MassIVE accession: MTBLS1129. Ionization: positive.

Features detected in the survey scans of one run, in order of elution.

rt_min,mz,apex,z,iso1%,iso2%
7.69,820.517,1.4e4,1,41,56
7.69,707.377,1.3e4,-,-,-
7.69,793.547,1.3e4,-,-,-
7.69,848.535,1.3e4,1,38,-
7.69,796.513,1.1e4,-,-,-
7.69,798.538,1.1e4,-,-,-
7.69,558.352,1.1e4,-,-,-
7.69,700.486,1.0e4,1,36,-
7.69,835.659,9.5e3,-,-,-
7.69,764.541,7.5e3,1,35,-
7.69,867.536,6.1e3,-,-,-
7.69,770.607,5.3e3,-,-,-
7.69,858.588,5.3e3,-,-,-
7.69,165.125,5.1e3,-,-,-
7.69,857.571,4.2e3,-,-,-
7.69,575.501,4.0e3,-,-,-
7.69,775.367,3.8e3,-,-,-
7.69,95.086,3.7e3,-,-,-
7.69,334.164,3.6e3,-,-,-
7.70,846.523,9.6e3,1,35,-
7.70,851.548,6.9e3,1,57,-
7.70,626.395,5.4e3,-,-,-
7.70,600.399,5.3e3,-,-,-
7.70,824.551,4.5e3,-,-,-
7.70,457.344,4.3e3,-,-,-
7.70,559.380,3.6e3,-,-,-
7.70,645.298,9.1e3,1,27,-
7.71,339.290,3.2e4,1,22,-
7.71,357.299,1.7e4,1,21,-
7.71,265.250,1.7e4,1,15,-
7.71,578.414,4.7e3,-,-,-
7.71,218.151,4.0e3,-,-,-
7.72,713.443,4.5e3,-,-,-
7.72,362.241,3.9e3,-,-,-
7.72,537.339,2.3e4,1,29,5
7.72,494.316,7.7e3,1,26,-
7.72,185.115,7.5e3,-,-,-
7.72,236.073,4.2e3,-,-,-
7.72,429.299,3.9e3,-,-,-
7.73,353.264,1.1e4,-,-,-
